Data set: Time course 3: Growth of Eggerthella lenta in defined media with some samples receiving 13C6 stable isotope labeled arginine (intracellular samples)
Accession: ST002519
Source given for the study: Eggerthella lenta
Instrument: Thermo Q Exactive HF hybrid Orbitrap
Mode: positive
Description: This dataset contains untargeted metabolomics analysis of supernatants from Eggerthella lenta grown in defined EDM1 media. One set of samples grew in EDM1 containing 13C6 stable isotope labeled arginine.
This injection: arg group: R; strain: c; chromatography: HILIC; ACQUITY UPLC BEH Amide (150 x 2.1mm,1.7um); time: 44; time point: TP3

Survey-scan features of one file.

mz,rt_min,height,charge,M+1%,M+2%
73.0890,11.37,4.6e4,-,-,-
90.0551,11.38,5.4e5,-,-,-
86.0601,11.38,3.9e5,-,-,-
198.1769,11.38,2.5e5,-,-,-
214.9722,11.38,1.6e5,-,-,-
215.0807,11.38,9.6e4,-,-,-
196.1549,11.38,7.8e4,-,-,-
196.1615,11.39,2.0e5,-,-,-
214.1431,11.39,1.9e5,-,-,-
74.0601,11.42,3.1e5,-,-,-
60.0446,11.43,5.8e5,-,-,-
90.0551,11.43,5.6e5,-,-,-
216.0809,11.43,1.2e5,-,-,-
200.0744,11.43,6.8e4,-,-,-
159.0264,11.43,4.0e4,-,-,-
218.0844,11.46,4.2e4,-,-,-
214.0339,11.48,3.9e5,-,-,-
74.0601,11.48,2.9e5,-,-,-
105.0449,11.48,2.3e5,-,-,-
215.1039,11.48,1.4e5,-,-,-
215.1027,11.48,1.2e5,-,-,-
159.0267,11.48,6.8e4,-,-,-
198.1961,11.48,6.6e4,-,-,-
214.2039,11.49,7.1e4,-,-,-
196.1549,11.49,6.9e4,-,-,-
213.9674,11.49,5.0e4,-,-,-
215.0770,11.50,4.7e4,-,-,-
214.3113,11.50,4.0e4,-,-,-
118.0883,11.52,4.7e4,-,-,-
61.0399,11.53,2.3e5,-,-,-
158.0241,11.53,1.8e5,-,-,-
198.1814,11.53,1.7e5,-,-,-
197.1683,11.53,8.8e4,-,-,-
214.0305,11.54,3.9e5,-,-,-
74.0601,11.54,3.5e5,-,-,-
70.0653,11.54,2.6e5,-,-,-
84.0809,11.54,2.0e5,-,-,-
213.2072,11.54,1.1e5,-,-,-
121.0649,11.54,8.9e4,-,-,-
196.1198,11.54,6.5e4,-,-,-
90.0551,11.55,6.3e5,-,-,-
196.1794,11.57,1.6e5,-,-,-
198.1949,11.57,6.0e4,-,-,-
214.1640,11.57,5.1e4,-,-,-
86.0601,11.58,4.6e5,-,-,-
88.0758,11.58,2.7e5,-,-,-
70.0652,11.58,1.9e5,-,-,-
214.2044,11.58,6.9e4,-,-,-
214.0492,11.58,6.8e4,-,-,-
119.0855,11.58,6.8e4,-,-,-
214.1503,11.59,2.8e5,-,-,-
88.1121,11.59,1.1e5,-,-,-
197.1680,11.59,8.8e4,-,-,-
214.2098,11.59,5.1e4,-,-,-
213.9727,11.59,4.9e4,-,-,-
214.0345,11.60,3.1e5,-,-,-
213.2129,11.60,2.1e5,-,-,-
139.0868,11.60,4.4e4,-,-,-
60.0446,11.61,4.7e5,-,-,-
84.9598,11.62,3.1e5,-,-,-
74.0601,11.62,3.0e5,-,-,-
119.0857,11.62,8.7e4,-,-,-
214.1090,11.64,3.7e5,-,-,-
214.0670,11.64,2.8e5,-,-,-
215.0768,11.64,5.7e4,-,-,-
230.0857,11.64,5.0e4,-,-,-
196.1615,11.65,2.5e5,-,-,-
70.0653,11.66,2.5e5,-,-,-
214.9774,11.66,1.2e5,-,-,-
198.1960,11.66,6.6e4,-,-,-
96.0445,11.67,9.3e4,-,-,-
195.1230,11.67,5.2e4,-,-,-
214.1226,11.68,8.8e4,-,-,-
90.0551,11.69,6.0e5,-,-,-
74.0601,11.69,3.5e5,-,-,-
214.1442,11.69,2.7e5,-,-,-
158.0347,11.69,5.8e4,-,-,-
220.1704,11.69,5.0e4,-,-,-
214.0310,11.70,3.8e5,1,13,-
214.1121,11.70,2.8e5,-,-,-
196.1528,11.70,7.0e4,-,-,-
196.1199,11.70,5.7e4,-,-,-
78.0422,11.71,7.3e4,-,-,-
101.0792,11.72,1.7e5,-,-,-
159.0266,11.72,5.8e4,-,-,-
114.0915,11.75,4.8e5,-,-,-
214.1509,11.75,1.9e5,-,-,-
214.1334,11.76,7.5e4,-,-,-
213.9757,11.76,6.6e4,-,-,-
61.0399,11.77,2.7e5,-,-,-
198.1769,11.77,2.7e5,-,-,-
155.0817,11.77,4.0e4,-,-,-
214.1259,11.78,5.5e4,-,-,-
158.0347,11.78,5.3e4,-,-,-
214.1089,11.79,3.4e5,-,-,-
229.2000,11.79,4.2e4,-,-,-
74.0601,11.80,3.7e5,-,-,-
196.1543,11.80,7.9e4,-,-,-
198.1959,11.80,6.4e4,-,-,-
106.0499,11.80,5.0e4,-,-,-
